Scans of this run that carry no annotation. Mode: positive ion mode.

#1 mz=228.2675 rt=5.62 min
VS over 70%	228.2659
M 10 to 30%	97.1053 97.9868 99.0839 101.0166 107.0829 109.0958 127.1150 155.0411 157.1272 164.1487 172.0346 187.1005 189.0524 191.1794 193.1303 209.1526 218.1357
W up to 10%	117.9344 152.1267 208.8560 209.7907 226.1019

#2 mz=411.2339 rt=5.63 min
VS over 70%	411.2336
M 10 to 30%	107.0500 165.1268 173.1497 189.0142 209.1549 211.0951 222.1794 227.1044 230.1703 235.1094 237.2540 254.0766 267.1172 318.1344 319.0924 345.1938 358.1626 358.2468 360.7670 374.2224 375.2768 379.2421 392.1956 395.2289 395.3277
W up to 10%	161.1319 165.0540 179.1092 188.0861 192.1371 279.2303 298.2211 321.2266 332.1707 367.2296

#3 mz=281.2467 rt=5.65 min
VS over 70%	81.0683 100.0797 105.0784 109.1061 125.1313 133.1029 199.0884 265.1598
S 30 to 70%	96.0912 97.0993 99.0403 101.0965 107.0828 110.0946 113.0933 125.0980 139.1467 147.1202 155.1449 159.1244 167.1367 167.1573 169.1266 179.1418 193.1581 193.1691 201.1573 202.8636 205.1269 205.1891 223.0988 223.1225 245.2270 262.0437 263.3195 264.2504

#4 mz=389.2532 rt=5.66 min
VS over 70%	125.0974 149.0230 245.1281 254.2507
S 30 to 70%	97.1033 99.0443 111.0834 117.0574 123.0775 181.1661 184.1455 194.1260 201.1571 202.1479 226.2154 227.1821 233.0806 236.1192 246.1492 261.1756 261.2398 271.0397 279.0441 286.0678 315.0992 327.2290 335.2025 343.2066 344.2082 345.2379 352.1459 352.3058 355.2264 357.2337 371.2439 389.2590

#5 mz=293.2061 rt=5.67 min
VS over 70%	293.2075
S 30 to 70%	285.8864
M 10 to 30%	97.0641 104.9053 111.0856 132.1072 135.1150 151.1011 157.1048 163.1137 181.0619 187.1031 195.0245 195.1411 201.1544 205.1835 213.1265 218.1943 228.0220 231.2059 237.1132 238.9687 241.1123 243.1880 249.1356 259.2133 263.1036 265.1810 271.0399 275.2023 276.1400 277.1348 277.1757 277.2203 291.1573 291.2319

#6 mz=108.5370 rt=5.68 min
VS over 70%	98.5114
S 30 to 70%	99.5257
M 10 to 30%	89.5012 90.5250

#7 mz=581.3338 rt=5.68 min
VS over 70%	581.3336
S 30 to 70%	578.3061 579.3201 579.3455
M 10 to 30%	100.9047 123.0378 157.1023 177.0638 205.1209 207.0529 213.0569 237.0581 243.1662 263.1303 267.1269 268.1317 282.1277 293.1926 297.2435 312.1669 313.2179 314.6691 337.1016 363.2140 369.4002 391.1766 406.1314 422.5141 468.6526 524.3351 525.2915 533.7678 535.3458 578.3967 579.4139 579.5383

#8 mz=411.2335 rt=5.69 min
VS over 70%	411.2361
M 10 to 30%	409.2517
W up to 10%	99.0484 99.0804 105.0709 121.1052 125.1261 133.0802 138.0211 163.1469 189.0144 205.1098 215.1938 257.0674 263.1717 265.1037 270.2422 271.1646 285.1344 289.1666 290.0834 291.1542 295.1808 308.1692 321.2411 335.1376 352.1055 352.1988 354.2237 364.2267 365.1795 369.1944 385.2198 393.2666 395.2451 409.1772

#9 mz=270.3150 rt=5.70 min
VS over 70%	270.3185
M 10 to 30%	95.0847 121.1074 123.1152 127.0367 132.0823 135.1198 136.0086 165.0900 165.1436 169.9474 181.1530 196.0477 197.1543 208.1300 210.0300 213.1123 215.0552 217.0890 229.2246 253.1999 254.2132 261.0925 262.1568 267.0622 268.7770
W up to 10%	133.0940 207.0302 240.9182

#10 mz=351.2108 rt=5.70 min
VS over 70%	239.1012 291.1916
S 30 to 70%	95.0788 105.0867 111.0773 123.0799 125.0883 140.0323 161.1396 163.1443 163.1647 171.0298 173.1264 177.1567 187.1170 213.0572 219.0176 229.0741 233.0294 245.1888 246.0892 259.1304 259.2104 261.2224 273.1815 293.2270 304.2245 305.1927 309.1960 310.0460 317.2454 327.1481 335.2650 337.2407 344.1866 351.2121

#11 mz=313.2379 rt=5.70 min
VS over 70%	149.0572 268.2680 295.2300 296.2175
S 30 to 70%	91.0538 95.0517 95.0808 101.0347 101.0567 105.0381 121.0987 151.1056 154.1144 157.0975 165.1232 185.0290 190.1338 191.1054 197.1347 212.1673 233.1114 239.1534 243.0798 246.1702 247.0787 249.2143 251.2394 253.2569 256.1407 275.2079 277.1484 277.2075 278.2193 279.1808 280.1482 295.2696

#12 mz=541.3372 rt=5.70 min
VS over 70%	125.0986 498.4711 498.5160 507.4991
S 30 to 70%	97.0603 115.0489 154.0824 173.1107 177.1096 181.0835 189.1018 190.8719 193.1554 200.1212 213.1210 222.1204 248.1454 249.0982 266.1177 288.0926 325.1293 367.2109 369.2311 370.2035 373.2159 398.2544 406.7290 454.9621 457.1781 483.2155 488.2319 489.3547 507.3994 507.9852 518.9982 519.5173

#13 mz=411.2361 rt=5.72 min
VS over 70%	411.2339
S 30 to 70%	193.0530 265.2458 282.0276 313.1968 331.1807 372.6703
M 10 to 30%	93.0678 97.0994 133.0801 153.1263 177.1406 189.1317 195.0301 195.1745 206.1956 225.0510 229.1461 235.1551 237.1805 239.1624 241.1370 258.2796 273.1516 283.1671 288.1429 292.1656 293.1212 304.1618 315.2018 318.2123 325.1541 329.1595 382.1783 391.2002 409.3631

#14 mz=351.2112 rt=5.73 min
VS over 70%	351.2127
S 30 to 70%	215.0579 243.2081 303.2472 333.2249 335.2792 338.1682
M 10 to 30%	95.0826 121.1007 126.0237 131.0834 132.8348 163.1416 167.1112 180.0362 195.1051 198.0874 211.0682 221.1258 230.1190 246.1169 250.2256 259.0309 261.2175 280.1745 285.0905 287.1584 293.1756 295.2351 321.1731 328.1576 331.2076 333.6795 336.2299 349.2042 349.2425

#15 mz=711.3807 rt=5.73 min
VS over 70%	709.3789
S 30 to 70%	145.1019 188.1024 198.1070 204.1228 222.1409 253.1143 258.2687 259.1045 259.1557 263.0779 267.1592 274.1217 280.1844 282.2713 296.8358 319.1492 325.1289 336.3028 367.2448 376.2440 381.2229 401.1671 401.7048 429.2296 436.3302 439.3083 444.2093 459.1392 486.3269 523.2382 582.4564 601.1710 675.4243 708.6709 709.3325

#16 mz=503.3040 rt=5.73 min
VS over 70%	99.0800 107.0849 149.1308 158.1530 175.1013 207.1072 207.1759 219.1203 223.1358 258.2764 275.1858 285.0871 287.1696 288.0450 294.2215 296.0349 297.2324 317.1239 318.1663 321.1802 337.2184 338.1646 340.1598 342.0248 344.9575 355.2379 357.1400 357.2678 369.1405 421.0771 425.1415 437.3523 446.1466 467.3410 492.1970 501.3207

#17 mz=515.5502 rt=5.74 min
VS over 70%	258.2778
M 10 to 30%	259.2769 515.5474
W up to 10%	184.0766 201.1431 255.0947 260.2224 260.2852 267.1649 279.1472 307.2029 321.2336 347.1972 351.1247 375.1765 378.0815 458.3556 467.2592 498.3891 513.2981 513.3536

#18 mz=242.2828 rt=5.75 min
VS over 70%	86.1038 98.0025 137.1304 141.0620 174.0717 189.0852 205.0838 216.1145 221.0814
S 30 to 70%	135.1150 159.1144 189.1590 200.1603 211.0681
M 10 to 30%	179.1145

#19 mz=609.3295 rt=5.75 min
VS over 70%	607.3914
S 30 to 70%	108.0622 119.0846 125.0926 143.0903 157.8931 181.0832 195.1633 198.1489 209.1635 219.1467 229.1460 295.0814 301.1841 320.2403 325.1501 337.2293 353.2100 377.2046 400.1484 408.1931 421.2108 435.2212 437.2083 480.2959 495.2844 496.3822 511.2581 521.3215 577.3629 603.5713 606.8625 607.2887
M 10 to 30%	173.0712 364.2148 533.4050

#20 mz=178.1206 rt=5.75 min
VS over 70%	114.9698 119.0488 120.0551
M 10 to 30%	137.8297

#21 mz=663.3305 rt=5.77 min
VS over 70%	663.3266
S 30 to 70%	102.0703 125.0905 157.0750 162.1378 186.0986 190.1173 191.1053 218.1769 222.1293 229.1583 247.1630 256.8315 276.1895 293.1827 294.1945 309.1749 315.1421 331.2079 333.1745 355.2158 357.3207 367.1803 457.2885 481.2074 483.3247 607.3776 625.3829 625.4258 629.3843 633.8757 643.2542 653.3214 660.4389 661.3823 661.4351

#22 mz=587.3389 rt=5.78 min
VS over 70%	189.1129 227.1295 397.2281 399.2371 569.3199
S 30 to 70%	89.0580 91.0538 124.0876 125.0949 155.1056 161.0891 170.8842 171.0116 171.0994 195.1025 199.1223 210.7941 249.1954 255.1712 279.1845 305.1576 307.2171 309.1644 333.2024 334.1956 377.2475 381.2154 398.2265 403.2166 415.2378 446.2021 568.2668 568.3711 569.3359 571.3337 587.3350

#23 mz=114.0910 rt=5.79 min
VS over 70%	114.0922
M 10 to 30%	96.0827

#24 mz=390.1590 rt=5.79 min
VS over 70%	367.1470
S 30 to 70%	137.1607 253.2096 287.1906 349.1364 385.1527
M 10 to 30%	97.0658 135.0803 183.1004 194.9650 199.1779 201.2390 207.1329 219.1320 221.1524 225.1434 231.1636 243.1638 257.1148 261.1654 267.1626 277.1580 277.2076 285.8293 305.1995 306.1950 313.1616 317.1281 317.2060 342.1755 344.8910 349.1087 358.1776 369.1404 369.1939 376.1436

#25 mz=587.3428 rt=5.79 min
VS over 70%	133.0855 171.0972 189.1129 199.1722 227.1161 397.2173 399.2372 415.2368 416.2475 569.3182 587.3505
S 30 to 70%	118.0575 133.0526 136.0988 139.1111 175.1013 184.1267 193.1165 194.1289 245.1231 317.1281 333.1640 355.1437 355.2004 381.1995 391.1058 398.8174 429.1801 441.2353 443.2670 505.2796 550.3428 551.3720 553.3810 571.3409 573.6241

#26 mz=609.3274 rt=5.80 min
VS over 70%	609.3202
S 30 to 70%	83.0890 115.0764 122.1025 124.0763 129.0949 147.0865 153.0929 164.1486 171.1102 181.0886 187.1439 193.0778 194.1067 203.1392 217.1092 265.1810 277.1768 281.1668 285.1710 290.2184 299.1845 303.1537 311.2824 317.9109 333.2511 346.1473 365.1942 380.2027 386.2578 394.2256 423.2867 444.2050 504.2390 544.3276 571.3579

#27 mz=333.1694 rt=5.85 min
VS over 70%	253.2111
M 10 to 30%	95.0478 106.0896 121.1183 123.1129 130.0975 133.0618 146.0710 149.0602 149.1284 149.1503 151.1379 153.1214 161.1345 188.1543 189.1208 193.2133 213.1209 222.0670 242.1909 246.0516 251.1731 254.2191 261.1341 273.2208 297.2437 299.1523 305.0849 313.1196 313.2427 314.1511 314.1891 315.1808 316.2829 331.1841 331.2729

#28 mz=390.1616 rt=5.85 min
VS over 70%	367.1424
S 30 to 70%	225.1535 241.1440 243.1633 261.2016 269.2525 287.1841 305.2020 331.0089 385.1513 385.1850 386.1731
M 10 to 30%	109.0989 165.9850 182.0799 195.1024 227.1465 231.0126 245.0717 251.1542 258.2510 259.1527 259.1975 264.0849 278.1652 288.2072 324.0905 325.2259 327.1683 333.1679 367.1860 368.1380 371.2597 371.3899 376.1285 379.1997

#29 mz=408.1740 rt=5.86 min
VS over 70%	289.1799 306.1309 350.1832 367.1450 385.1437 389.2684
S 30 to 70%	80.8931 91.0595 110.0697 121.1052 146.0518 149.0969 155.0709 179.9936 219.2058 221.1526 223.1377 243.1609 259.1431 261.1309 264.2012 267.1400 269.1615 270.1147 283.1572 290.1442 295.1362 311.2476 363.2256 371.3286 373.2426 383.7034 386.1644 390.3909 405.0947 406.2078

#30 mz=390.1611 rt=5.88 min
VS over 70%	385.1638
S 30 to 70%	99.0384 148.1226 149.0215 149.0603 171.8964 206.7983 215.1220 220.9805 225.8000 240.2364 244.1747 261.1795 269.1707 269.2526 270.2411 274.1743 277.1149 277.1480 283.2707 287.1881 290.1541 298.2690 316.1659 318.6876 337.1964 338.2741 343.9280 355.1479 355.2185 355.2614 367.1420 368.1382 370.2374 379.1413
M 10 to 30%	223.1374

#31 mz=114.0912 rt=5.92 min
VS over 70%	114.0931
M 10 to 30%	75.5632 86.3218

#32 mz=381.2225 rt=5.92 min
VS over 70%	381.2245
M 10 to 30%	347.2621
W up to 10%	93.0718 109.8781 123.0822 135.0482 139.0790 146.1000 155.1032 166.0928 171.1131 175.0885 175.1437 176.0736 190.0818 219.1736 229.1421 231.9202 237.1840 241.1806 250.1002 256.2649 259.2394 264.1305 289.1363 292.1831 317.1252 318.1810 320.6964 329.2574 339.1016 361.2175 369.2099 375.9362 377.0200 379.2495

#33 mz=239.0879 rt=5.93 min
VS over 70%	239.0877
S 30 to 70%	81.0703 97.0996 142.0675 179.0217 216.0506 216.1207
M 10 to 30%	95.1138 97.9673 109.1043 123.1168 153.0872 163.0733 198.9672 224.0772 235.8541 237.1626 237.2116

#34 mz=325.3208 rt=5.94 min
VS over 70%	325.3218
M 10 to 30%	121.1008
W up to 10%	111.0668 112.1083 123.0820 125.0949 136.0641 165.1205 167.1035 173.1341 193.1138 195.1302 197.0955 203.1187 205.1153 205.1353 215.0230 223.0100 228.1722 235.2223 237.0674 239.1564 247.2442 260.2130 267.2603 268.3012 278.1021 279.2138 281.2824 291.1880 293.1486 306.2596 308.1899 308.3086 311.1879 323.2214

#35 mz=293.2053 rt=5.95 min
VS over 70%	275.1977
S 30 to 70%	85.0667 107.0438 115.0723 133.1054 145.0995 149.0993 149.1308 151.1452 192.1592 217.1211 230.1976 234.1899 245.0486 247.0692 275.2321 276.1100 276.2356
M 10 to 30%	260.8258 261.2144 261.8960 277.2078 291.1778

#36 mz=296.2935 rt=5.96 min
VS over 70%	296.2898
M 10 to 30%	87.8875 89.0204 93.0679 95.0827 97.1030 109.0959 117.1328 121.0964 141.1188 155.1204 183.0441 190.1172 197.1795 202.9007 215.1688 237.2205 239.1164 239.2302 249.9836 251.2024 256.7836 261.2466 275.1794 278.2116 279.1707 283.1271 284.1315

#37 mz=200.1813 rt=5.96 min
VS over 70%	88.0795 98.0991 98.9890 102.0908 103.0366 105.0684 115.9803 128.1174 142.1171
S 30 to 70%	114.0892 137.0654 154.1217 156.1347 181.1610 183.1329 187.1006 192.0077
M 10 to 30%	142.1432

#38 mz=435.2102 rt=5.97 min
VS over 70%	435.2123
S 30 to 70%	321.1380
M 10 to 30%	112.9730 115.0723 163.1460 175.1488 182.1040 203.0546 213.9517 221.0639 223.2000 246.1483 271.1743 281.1471 291.2898 293.1928 295.0850 299.2657 322.1751 327.1000 349.1795 351.2089 357.1966 370.2109 389.1703 403.1965 403.3442 405.1603 406.1584 409.3107 410.1760 413.4596 425.2238 430.0293 433.2589 433.7101

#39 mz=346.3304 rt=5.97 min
VS over 70%	346.3302
S 30 to 70%	157.0625 213.1238 228.1392 303.2266 313.2863 327.2571
M 10 to 30%	76.0390 95.0807 98.1050 123.0401 129.0860 143.0832 147.1180 161.1269 163.0605 163.0782 163.1493 165.0209 183.2190 184.0702 211.1203 221.2265 227.0596 235.0791 245.0766 271.2528 281.3071 307.1227 310.2874 310.3114 313.2566 314.2110 329.3163 330.3690 331.2710

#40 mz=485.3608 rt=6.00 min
VS over 70%	133.0850 177.1157 308.2820
S 30 to 70%	89.0543 97.1027 99.0410 107.0707 111.1193 113.1400 131.0562 138.0517 142.1290 167.1808 193.1140 201.1634 227.1556 243.0829 243.1391 243.1666 284.1384 287.2497 301.0500 321.1628 344.7290 371.2599 377.0855 378.1826 419.1610 428.3328 432.2213 437.3029 451.3504 467.3590 482.3221 483.3380 483.3997

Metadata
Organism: Homo sapiens
Instrument: maXis
Method: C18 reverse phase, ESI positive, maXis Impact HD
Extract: ethanol-water (1:1)
Material: skin swab, middle finger
Clinical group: healthy
Dataset: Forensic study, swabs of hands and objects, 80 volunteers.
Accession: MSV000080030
